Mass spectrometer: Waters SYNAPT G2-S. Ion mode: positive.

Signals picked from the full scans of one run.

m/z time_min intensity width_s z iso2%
116.970 3.11 2.1e2 10 - -
268.907 3.11 1.9e2 4 - -
109.964 3.11 9.6e1 2 - -
110.003 3.11 2.2e2 5 - -
122.052 3.11 8.6e1 2 - -
191.938 3.12 4.6e2 4 - -
230.888 3.12 4.6e2 2 - -
154.978 3.12 2.8e2 21 - -
142.955 3.12 2.2e2 4 - -
161.007 3.12 1.9e2 12 - -
429.251 3.12 1.5e2 6 - -
104.002 3.12 2.5e2 4 - -
246.861 3.12 1.9e2 7 - -
120.005 3.12 1.8e2 8 - -
142.960 3.12 1.8e2 4 - -
140.997 3.12 1.7e2 8 - -
229.139 3.12 1.5e2 6 - -
156.958 3.12 1.2e2 5 - -
151.917 3.12 1.1e2 6 - -
177.944 3.12 1.0e2 8 - -
171.973 3.12 1.0e2 1 - -
284.294 3.12 9.5e1 4 - -
199.146 3.12 2.3e2 1 - -
190.929 3.12 1.7e2 7 - -
179.059 3.12 1.1e2 5 - -
214.917 3.13 2.8e2 1 - -
268.911 3.14 2.5e2 2 - -
193.925 3.14 2.2e2 4 - -
138.967 3.14 2.2e2 2 - -
116.022 3.14 1.1e2 7 - -
296.906 3.14 9.8e1 2 - -
139.983 3.14 3.8e2 8 - -
182.960 3.15 2.5e2 8 - -
429.246 3.16 1.6e2 8 - -
143.952 3.16 1.2e2 5 - -
92.993 3.16 1.1e2 7 - -
70.934 3.16 8.8e1 8 - -
131.924 3.20 2.1e2 8 - -
241.882 3.20 1.2e2 7 - -
110.002 3.20 1.1e2 8 - -
138.961 3.21 2.4e2 6 - -
170.093 3.21 1.7e2 8 - -
312.328 3.21 9.1e1 5 - -
140.961 3.22 2.8e2 8 - -
171.145 3.22 2.4e2 16 - -
284.297 3.22 1.2e2 5 - -
301.077 3.22 3.3e2 11 - -
152.975 3.22 1.6e2 5 - -
177.944 3.22 1.4e2 2 - -
219.932 3.22 1.3e2 3 - -
198.129 3.22 9.9e1 6 - -
138.983 3.23 9.0e1 2 - -
209.927 3.23 1.8e2 1 - -
177.124 3.23 1.0e2 6 - -
191.914 3.23 9.9e1 2 - -
187.124 3.24 1.2e2 8 - -
272.881 3.24 1.1e2 8 - -
181.106 3.24 1.0e2 5 - -
230.890 3.25 3.1e2 4 - -
193.928 3.25 1.6e2 4 - -
281.100 3.25 1.5e2 5 - -
154.972 3.25 1.4e2 7 - -
181.928 3.26 2.3e2 2 - -
151.917 3.26 1.8e2 4 - -
138.967 3.26 1.7e2 4 - -
114.978 3.27 1.5e2 2 - -
116.023 3.27 1.2e2 2 - -
91.048 3.27 1.1e2 3 - -
92.960 3.27 1.0e2 2 - -
246.861 3.27 1.8e2 11 - -
209.924 3.27 1.8e2 4 - -
114.965 3.27 1.6e2 4 - -
94.959 3.27 1.1e2 12 - -
193.913 3.27 8.7e1 2 - -
193.925 3.28 2.0e2 1 - -
284.236 3.28 1.8e2 2 - -
126.965 3.28 1.6e2 4 - -
194.950 3.28 1.4e2 2 - -
179.102 3.28 1.1e2 1 - -
168.951 3.28 8.9e1 6 - -
192.157 3.28 4.3e2 4 - -
182.957 3.28 2.2e2 3 - -
136.917 3.28 2.1e2 4 - -
140.998 3.28 1.6e2 3 - -
429.253 3.28 1.4e2 3 - -
293.113 3.28 1.2e2 5 - -
232.946 3.28 9.7e1 3 - -
114.959 3.29 1.9e2 8 - -
99.963 3.29 1.7e2 4 - -
94.957 3.29 1.2e2 5 - -
145.950 3.29 9.5e1 1 - -
161.009 3.30 2.1e2 3 - -
135.074 3.30 1.8e2 2 - -
78.978 3.30 1.7e2 4 - -
137.959 3.32 3.7e2 3 - -
140.960 3.32 2.4e2 7 - -
133.921 3.32 9.9e1 10 - -
166.955 3.32 1.6e2 5 - -
142.955 3.33 1.6e2 5 - -
130.003 3.33 1.5e2 5 - -
102.007 3.33 3.1e2 1 - -
184.989 3.33 2.6e2 11 - -
138.959 3.33 1.6e2 1 - -
140.963 3.33 1.4e2 2 - -
170.113 3.33 1.2e2 3 - -
384.269 3.33 8.9e1 3 - -
214.915 3.34 3.0e2 1 - -
134.936 3.34 3.0e2 7 - -
177.944 3.34 1.8e2 2 - -
219.934 3.34 1.6e2 6 - -
140.064 3.34 1.6e2 4 - -
230.887 3.34 3.0e2 2 - -
127.974 3.34 2.9e2 11 - -
98.964 3.34 2.1e2 4 - -
181.104 3.34 1.1e2 8 - -
250.950 3.34 9.9e1 5 - -
317.050 3.34 9.6e1 6 - -
154.983 3.35 1.6e2 4 - -
110.003 3.35 1.3e2 3 - -
181.930 3.35 1.2e2 8 - -
136.926 3.36 1.9e2 10 - -
193.925 3.36 1.9e2 7 - -
172.970 3.36 1.5e2 1 - -
120.004 3.36 1.4e2 5 - -
193.916 3.36 1.0e2 5 - -
312.329 3.36 2.4e2 4 - -
195.909 3.36 2.2e2 10 - -
126.966 3.36 2.1e2 10 - -
100.950 3.36 2.1e2 4 - -
136.916 3.36 1.7e2 4 - -
135.075 3.37 1.7e2 4 - -
413.278 3.37 1.6e2 6 - -
281.102 3.37 1.3e2 5 - -
163.036 3.37 1.2e2 11 - -
280.874 3.37 1.1e2 5 - -
192.944 3.40 2.3e2 6 - -
122.054 3.40 1.8e2 4 - -
92.960 3.40 1.6e2 5 - -
179.914 3.40 1.2e2 9 - -
280.870 3.40 1.0e2 5 - -
176.980 3.42 1.7e2 5 - -
151.918 3.42 1.6e2 7 - -
114.978 3.42 1.3e2 6 - -
70.935 3.42 1.2e2 5 - -
192.140 3.42 1.1e2 5 - -
152.974 3.42 9.2e1 6 - -
170.091 3.42 1.1e2 9 - -
127.950 3.42 9.5e1 3 - -
268.910 3.43 1.9e2 4 - -
429.250 3.44 1.9e2 3 - -
95.967 3.44 3.1e2 2 - -
104.002 3.44 3.0e2 3 - -
284.297 3.44 1.2e2 6 - -
195.120 3.44 8.5e1 2 - -
166.954 3.45 1.6e2 3 - -
93.969 3.45 1.6e2 5 - -
118.081 3.45 1.6e2 6 - -
293.110 3.45 1.1e2 8 - -
302.079 3.45 8.5e1 13 - -
156.037 3.46 3.3e2 12 - -
192.155 3.46 3.1e2 16 - -
214.139 3.46 2.1e2 6 - -
258.884 3.46 1.9e2 6 - -
193.929 3.47 1.3e2 3 - -
174.927 3.47 1.2e2 3 - -
130.002 3.47 1.2e2 3 - -
296.908 3.47 1.2e2 4 - -
192.947 3.47 1.1e2 5 - -
174.143 3.47 1.1e2 13 - -
156.957 3.47 1.1e2 8 - -
110.002 3.47 1.0e2 7 - -
143.954 3.47 9.3e1 4 - -
200.142 3.48 3.0e2 3 - -
136.916 3.48 1.7e2 11 - -
246.861 3.48 1.6e2 3 - -
172.971 3.48 1.4e2 6 - -
90.970 3.48 1.1e2 8 - -
131.075 3.48 1.1e2 6 - -
162.931 3.48 8.5e1 2 - -
161.007 3.48 2.4e2 5 - -
413.269 3.49 1.5e2 4 - -
173.926 3.49 1.3e2 2 - -
94.959 3.49 1.2e2 2 - -
142.957 3.50 3.8e2 2 - -
173.074 3.50 2.4e2 15 - -
141.930 3.50 2.5e2 2 - -
126.966 3.50 2.4e2 3 - -
141.978 3.50 2.0e2 10 - -
131.924 3.50 1.9e2 10 - -
158.969 3.50 1.5e2 4 - -
111.086 3.50 8.8e1 6 - -
193.926 3.51 2.0e2 3 - -
96.966 3.51 1.0e2 5 - -
182.024 3.51 8.6e1 3 - -
199.179 3.52 1.3e2 4 - -
130.002 3.52 1.1e2 2 - -
184.990 3.52 4.0e2 2 - -
219.934 3.52 2.6e2 3 - -
183.111 3.52 2.2e2 4 - -
114.960 3.52 1.7e2 3 - -
181.927 3.52 1.6e2 3 - -
284.295 3.52 1.4e2 3 - -
100.926 3.53 2.8e2 5 - -
161.091 3.53 1.8e2 4 - -
170.093 3.53 1.6e2 9 - -
177.123 3.53 1.5e2 4 - -
171.144 3.53 2.6e2 3 - -
138.967 3.53 2.3e2 3 - -
209.924 3.53 2.2e2 11 - -
279.868 3.53 1.3e2 2 - -
280.875 3.53 9.4e1 4 - -
268.910 3.54 1.9e2 2 - -
86.011 3.54 1.9e2 3 - -
181.105 3.54 1.4e2 3 - -
92.961 3.54 1.3e2 2 - -
236.938 3.55 1.4e2 2 - -
86.946 3.55 1.2e2 10 - -
143.954 3.55 1.1e2 2 - -
111.962 3.56 2.4e2 4 - -
120.006 3.56 1.5e2 2 - -
103.949 3.56 1.3e2 5 - -
178.904 3.56 1.2e2 5 - -
279.864 3.56 1.7e2 5 - -
312.329 3.56 1.6e2 2 - -
140.956 3.56 9.3e1 5 - -
204.113 3.56 9.3e1 2 - -
112.960 3.56 9.2e1 2 - -
116.970 3.57 1.3e2 4 - -
191.915 3.57 9.2e1 4 - -
191.937 3.57 3.8e2 6 - -
154.978 3.57 3.0e2 5 - -
156.036 3.57 2.7e2 6 - -
199.178 3.58 1.6e2 9 - -
184.881 3.58 1.5e2 9 - -
156.957 3.58 1.2e2 4 - -
194.952 3.58 9.2e1 5 - -
140.997 3.62 2.1e2 4 - -
163.034 3.62 1.8e2 4 - -
192.144 3.62 1.3e2 4 - -
139.957 3.62 1.6e2 5 - -
92.993 3.62 1.3e2 6 - -
124.949 3.62 1.2e2 4 - -
98.979 3.62 9.3e1 6 - -
142.960 3.63 1.4e2 5 - -
125.978 3.63 1.2e2 5 - -
193.159 3.63 8.6e1 5 - -
176.980 3.63 1.4e2 5 - -
201.885 3.63 1.0e2 9 - -
222.955 3.63 9.8e1 4 - -
183.112 3.64 2.3e2 2 - -
78.978 3.64 2.2e2 5 - -
99.963 3.65 1.4e2 9 - -
118.080 3.65 1.7e2 3 - -
219.933 3.65 1.4e2 4 - -
205.929 3.65 1.1e2 4 - -
301.081 3.66 2.6e2 4 - -
149.018 3.66 2.4e2 7 - -
100.951 3.67 2.7e2 3 - -
161.007 3.67 1.8e2 8 - -
111.085 3.67 1.6e2 5 - -
246.859 3.67 2.2e2 4 - -
114.958 3.67 1.9e2 3 - -
177.943 3.67 1.6e2 7 - -
110.002 3.67 9.5e1 3 - -
241.884 3.67 9.3e1 3 - -
193.927 3.68 2.2e2 3 - -
109.963 3.68 1.1e2 9 - -
90.970 3.68 1.0e2 4 - -
230.888 3.69 2.6e2 4 - -
98.963 3.69 1.2e2 2 - -
384.270 3.69 1.4e2 3 - -
112.948 3.69 8.6e1 4 - -
92.994 3.70 1.2e2 3 - -
142.961 3.70 1.2e2 3 - -
114.979 3.70 1.1e2 5 - -
173.074 3.70 3.1e2 2 - -
192.143 3.70 1.4e2 5 - -
413.274 3.70 1.1e2 5 - -
190.938 3.70 1.0e2 3 - -
130.002 3.70 1.0e2 5 - -
174.126 3.70 8.7e1 2 - -
181.928 3.71 1.7e2 8 - -
158.969 3.71 1.5e2 5 - -
172.128 3.73 2.1e2 4 - -
219.055 3.73 1.2e2 6 - -
154.977 3.73 3.2e2 3 - -
246.860 3.73 1.8e2 3 - -
204.114 3.73 1.5e2 4 - -
100.925 3.73 1.3e2 4 - -
391.269 3.73 1.1e2 3 - -
134.937 3.74 3.6e2 9 - -
138.967 3.74 1.9e2 4 - -
89.064 3.74 8.9e1 3 - -
192.156 3.75 4.1e2 10 - -
181.104 3.75 1.2e2 4 - -
100.950 3.75 2.5e2 4 - -
156.959 3.75 1.7e2 4 - -
156.037 3.75 3.3e2 2 - -
86.946 3.75 1.6e2 3 - -
162.931 3.75 1.1e2 4 - -
182.958 3.76 2.8e2 5 - -
141.930 3.76 2.4e2 3 - -
157.998 3.76 9.3e1 6 - -
140.993 3.76 9.2e1 2 - -
281.103 3.76 8.5e1 6 - -
140.961 3.76 2.0e2 3 - -
136.926 3.76 1.6e2 3 - -
114.961 3.76 1.5e2 8 - -
78.977 3.76 9.5e1 3 - -
116.969 3.77 2.8e2 2 - -
142.956 3.77 2.0e2 10 - -
241.881 3.77 1.2e2 2 - -
197.127 3.77 2.6e2 3 - -
140.997 3.77 2.0e2 2 - -
179.102 3.77 1.1e2 3 - -
161.008 3.78 2.7e2 2 - -
104.004 3.78 2.1e2 4 - -
112.964 3.78 1.6e2 3 - -
214.138 3.79 2.2e2 7 - -
279.865 3.79 1.6e2 4 - -
142.961 3.79 1.4e2 5 - -
192.946 3.79 1.4e2 8 - -
222.125 3.79 1.3e2 4 - -
191.913 3.79 1.0e2 3 - -
195.909 3.79 2.5e2 4 - -
120.005 3.79 1.9e2 5 - -
219.934 3.79 1.5e2 4 - -
143.955 3.79 9.8e1 5 - -
92.961 3.79 8.8e1 4 - -
141.978 3.80 2.7e2 4 - -
209.925 3.80 2.3e2 15 - -
199.178 3.80 1.8e2 4 - -
126.982 3.80 1.7e2 3 - -
177.123 3.80 1.1e2 13 - -
122.054 3.80 1.1e2 3 - -
138.966 3.83 2.6e2 3 - -
98.964 3.83 2.1e2 3 - -
176.980 3.83 1.8e2 4 - -
312.331 3.83 1.2e2 5 - -
131.925 3.83 2.0e2 3 - -
150.911 3.83 1.0e2 4 - -
219.055 3.83 9.7e1 3 - -
127.973 3.84 3.6e2 11 - -
95.967 3.84 2.2e2 7 - -
284.238 3.84 1.3e2 4 - -
94.960 3.84 1.2e2 4 - -
168.949 3.84 8.7e1 6 - -
200.141 3.84 3.0e2 1 - -
138.959 3.84 1.3e2 7 - -
190.929 3.85 1.6e2 2 - -
139.958 3.85 1.5e2 9 - -
105.027 3.85 1.2e2 1 - -
166.954 3.86 2.3e2 4 - -
413.277 3.86 2.1e2 2 - -
219.052 3.86 1.1e2 1 - -
134.936 3.87 3.0e2 3 - -
230.890 3.87 2.3e2 2 - -
125.980 3.87 2.2e2 7 - -
177.945 3.87 2.0e2 2 - -
136.917 3.87 1.7e2 1 - -
118.019 3.87 1.2e2 4 - -
176.982 3.87 1.0e2 3 - -
89.065 3.87 8.7e1 3 - -
199.145 3.87 2.2e2 2 - -
209.978 3.87 1.3e2 6 - -
109.963 3.88 1.1e2 8 - -
429.250 3.89 2.0e2 6 - -
130.002 3.89 1.9e2 4 - -
135.075 3.89 1.5e2 11 - -
272.881 3.90 1.1e2 3 - -
140.962 3.90 3.7e2 3 - -
161.092 3.90 1.9e2 6 - -
180.970 3.90 1.1e2 4 - -
192.144 3.90 9.9e1 3 - -
120.005 3.91 1.1e2 3 - -
268.912 3.92 2.0e2 4 - -
114.977 3.92 1.0e2 3 - -
126.980 3.92 9.6e1 3 - -
186.919 3.92 9.2e1 3 - -
140.061 3.92 1.5e2 5 - -
414.276 3.92 8.7e1 2 - -
136.070 3.93 8.6e1 2 - -
214.915 3.93 3.6e2 2 - -
301.075 3.93 3.6e2 4 - -
136.925 3.93 2.5e2 3 - -
181.928 3.93 1.7e2 6 - -
182.954 3.93 1.6e2 2 - -
88.975 3.93 1.1e2 4 - -
171.144 3.94 3.2e2 5 - -
246.861 3.94 1.5e2 13 - -
219.057 3.94 1.4e2 5 - -
134.936 3.95 2.4e2 3 - -
149.018 3.95 1.9e2 4 - -
95.967 3.95 1.4e2 2 - -
193.928 3.95 1.1e2 5 - -
140.960 3.96 2.2e2 3 - -
140.997 3.96 1.4e2 3 - -
174.145 3.96 1.1e2 9 - -
88.006 3.96 9.2e1 5 - -
230.887 3.96 3.1e2 4 - -
